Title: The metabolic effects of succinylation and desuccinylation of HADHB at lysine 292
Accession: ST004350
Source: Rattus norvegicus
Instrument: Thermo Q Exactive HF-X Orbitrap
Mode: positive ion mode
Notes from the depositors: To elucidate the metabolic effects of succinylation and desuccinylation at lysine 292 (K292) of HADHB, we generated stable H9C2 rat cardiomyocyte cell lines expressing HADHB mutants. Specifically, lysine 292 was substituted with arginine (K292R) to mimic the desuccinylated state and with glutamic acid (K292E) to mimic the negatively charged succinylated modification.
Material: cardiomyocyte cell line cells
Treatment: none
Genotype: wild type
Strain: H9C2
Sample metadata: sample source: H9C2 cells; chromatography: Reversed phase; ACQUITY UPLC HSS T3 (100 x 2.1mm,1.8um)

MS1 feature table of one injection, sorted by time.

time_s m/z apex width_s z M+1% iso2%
247 340.1579 1.1e6 3 - - -
248 149.0452 5.1e6 5 - - -
248 167.0554 2.7e6 6 - - -
248 191.0552 2.0e6 5 - - -
248 192.0510 2.0e6 6 - - -
248 519.1419 1.2e6 7 - - -
248 174.1856 1.2e6 6 - - -
249 548.5440 8.2e6 7 - - -
249 197.1177 4.2e6 7 - - -
249 549.0469 2.7e6 8 - - -
249 730.7221 1.5e6 7 3 152 -
249 326.2168 1.2e6 4 - - -
249 255.1585 1.1e6 19 - - -
249 714.8034 1.0e6 7 - - -
249 684.1979 8.4e5 63 - - -
249 164.0666 8.2e5 30 - - -
250 548.2957 8.1e6 7 2 63 -
250 880.9493 4.6e6 6 2 103 -
250 282.1522 3.6e6 4 1 21 -
250 300.1626 2.0e6 5 - - -
250 660.0534 1.4e6 6 - - -
250 356.2646 1.4e6 4 - - -
250 389.2122 1.0e6 4 - - -
250 313.1617 2.9e6 7 - - -
250 410.1416 2.3e6 4 - - -
250 178.1027 1.9e6 4 - - -
250 329.1573 1.7e6 16 - - -
250 172.0397 1.7e6 7 - - -
250 587.6362 1.1e6 5 3 90 -
250 355.1293 8.7e5 4 - - -
250 361.2200 8.3e5 3 - - -
251 140.0684 2.0e6 14 - - -
251 549.2954 1.0e6 8 - - -
252 488.1528 3.0e6 4 1 26 -
252 264.0468 2.4e6 6 - - -
252 248.0761 1.6e6 6 - - -
252 266.0479 1.6e6 8 - - -
252 179.1068 1.4e6 12 - - -
252 137.0961 1.3e6 21 - - -
252 173.0707 1.1e6 4 - - -
252 364.2219 1.0e6 8 - - -
252 146.0602 1.0e6 5 - - -
253 456.1275 7.4e6 8 1 19 10
253 659.9786 2.1e6 10 - - -
253 110.0651 1.8e6 7 - - -
253 562.5493 1.8e6 6 2 89 -
253 262.2369 1.2e6 8 - - -
253 128.0756 1.1e6 4 - - -
253 166.0322 9.7e5 3 - - -
253 581.8303 8.4e5 6 - - -
253 107.0708 5.5e6 15 - - -
253 889.8969 3.3e6 5 2 119 -
253 241.2030 8.7e5 7 - - -
254 180.1591 8.1e6 16 1 8 -
254 234.2066 3.0e6 7 - - -
254 192.1022 2.6e6 6 - - -
254 89.0601 2.5e6 28 - - -
254 562.8012 2.1e6 7 - - -
254 714.6402 1.5e6 19 - - -
254 216.1956 9.9e5 7 - - -
254 572.3213 9.2e5 8 - - -
254 147.0307 9.0e5 115 - - -
254 218.9847 8.4e5 22 - - -
255 128.1433 4.4e6 158 - - -
255 659.8250 2.0e6 19 - - -
255 779.4321 1.7e6 4 - - -
256 201.0886 1.4e6 13 - - -
256 779.7936 1.1e6 5 - - -
256 290.1427 9.0e6 5 1 16 -
256 238.0902 7.8e6 5 - - -
256 278.9889 1.7e6 6 - - -
256 400.2911 1.5e6 5 - - -
257 304.1572 4.6e6 5 - - -
257 370.2423 9.5e5 4 - - -
257 397.1794 8.5e5 5 - - -
258 714.5572 1.5e6 8 3 91 -
258 433.2406 1.2e6 5 - - -
258 509.2975 1.0e6 5 - - -
258 119.0494 9.6e5 5 - - -
259 83.0666 8.9e5 10 - - -
259 792.6230 5.4e6 6 - - -
259 792.4210 4.8e6 6 - - -
259 225.0424 1.9e6 5 - - -
259 709.7927 1.0e6 8 - - -
260 792.8248 3.3e6 5 - - -
260 793.0271 2.2e6 5 - - -
260 257.1359 1.0e6 8 - - -
261 793.2194 1.3e6 6 - - -
261 150.0912 8.9e5 5 - - -
261 163.1120 8.1e5 15 - - -
261 348.0699 7.8e5 14 - - -
261 215.9826 7.7e5 15 - - -
262 209.0379 1.5e6 5 - - -
262 881.3815 1.3e6 4 - - -
262 834.3021 1.3e6 5 - - -
262 448.2109 2.1e6 10 - - -
262 305.2221 1.3e6 7 - - -
263 260.1638 2.9e6 10 - - -
263 216.1597 2.8e6 5 - - -
263 358.1416 2.7e6 9 - - -
263 198.1486 1.7e6 4 - - -
263 337.1238 1.3e6 4 - - -
263 524.1728 9.9e5 6 - - -
263 444.3152 9.4e5 5 - - -
264 477.2647 2.1e6 5 - - -
264 637.3664 1.9e6 6 2 73 -
264 244.0913 8.6e5 3 - - -
264 910.9221 8.1e5 3 2 121 -
265 218.1210 3.5e6 4 - - -
265 835.1510 3.0e6 5 - - -
265 229.1429 8.9e5 37 - - -
265 340.1582 2.8e6 4 - - -
265 704.5646 8.9e5 4 - - -
266 611.2806 2.6e6 5 - - -
266 835.4606 2.2e6 7 - - -
266 659.8988 1.2e6 17 - - -
266 486.2361 9.6e5 4 - - -
266 161.0596 9.4e5 6 - - -
267 589.3003 4.7e6 4 1 25 -
267 188.1280 1.0e6 10 - - -
268 198.0046 3.8e6 5 - - -
268 659.7431 2.2e6 7 - - -
268 123.0407 1.3e6 140 - - -
268 659.0806 9.5e5 4 - - -
268 183.0781 7.9e6 4 - - -
268 659.6715 1.5e6 24 - - -
268 155.0468 9.2e5 3 - - -
268 329.1932 7.8e5 9 - - -
270 714.8137 1.1e6 8 - - -
271 309.2277 1.8e6 6 - - -
271 210.0217 9.8e5 3 - - -
271 526.2227 1.9e6 5 - - -
271 163.0751 1.1e6 7 - - -
272 84.0642 7.2e6 149 - - -
273 881.6605 2.6e6 4 - - -
273 187.0646 1.9e6 7 - - -
273 565.3170 1.4e6 5 - - -
273 556.1443 1.1e6 5 - - -
273 419.3161 8.7e5 43 - - -
274 157.0249 5.9e6 5 2 14 -
274 291.2362 2.4e6 7 - - -
274 144.1381 1.9e6 5 - - -
274 212.0169 1.7e6 2 - - -
274 165.0114 1.6e6 4 - - -
274 149.0365 1.4e6 4 - - -
274 621.5735 1.4e6 4 - - -
274 177.5386 1.4e6 4 - - -
274 173.1325 9.5e5 4 - - -
274 237.1480 7.7e5 14 - - -
274 251.1642 1.3e6 11 - - -
274 239.1263 9.8e5 3 - - -
274 161.0961 8.3e5 14 - - -
275 171.1495 4.4e6 7 - - -
275 864.9419 1.9e6 5 2 93 -
275 296.1619 1.8e6 3 - - -
276 172.1697 9.1e5 25 - - -
277 340.2318 1.2e6 6 - - -
277 267.1222 9.3e5 4 - - -
277 755.8038 1.9e6 10 - - -
277 556.2301 1.5e6 4 - - -
277 472.1563 8.2e5 3 - - -
277 345.1877 7.7e5 4 - - -
278 167.1064 2.4e6 10 - - -
278 217.0811 8.3e5 10 - - -
279 102.5359 3.1e6 168 - - -
279 209.1176 1.1e6 12 - - -
279 218.9845 8.6e5 43 - - -
280 722.8845 3.5e6 6 2 81 -
280 173.0854 2.4e6 5 - - -
280 414.3057 1.7e6 5 - - -
280 318.1738 1.6e6 6 - - -
280 318.2996 1.6e6 9 - - -
281 367.2366 1.2e6 8 - - -
281 180.0447 1.1e6 121 - - -
281 83.0547 9.5e5 15 - - -
282 621.1902 1.4e6 13 - - -
282 658.3637 9.0e5 5 - - -
283 114.0377 5.9e6 5 - - -
283 357.0867 4.2e6 6 1 21 -
283 352.1334 1.9e6 6 - - -
283 933.4529 1.9e6 9 - - -
283 307.1114 1.8e6 7 - - -
283 236.0432 1.0e6 5 - - -
283 147.0622 8.8e5 10 - - -
283 384.2595 1.6e6 6 - - -
283 232.1006 1.3e6 5 - - -
283 793.2934 1.1e6 6 - - -
284 458.3319 1.7e6 4 - - -
284 189.0691 9.5e5 5 - - -
285 659.7441 8.7e5 9 - - -
286 239.1634 9.2e5 49 - - -
286 169.0856 1.7e6 7 - - -
286 242.1747 1.5e6 4 - - -
286 853.1846 1.2e6 7 2 145 -
286 233.1163 1.0e6 28 - - -
287 853.6794 2.1e6 7 - - -
287 397.1797 1.0e6 4 - - -
287 356.1898 9.9e5 8 - - -
287 281.1373 8.2e5 17 - - -
288 80.0500 8.3e6 4 - - -
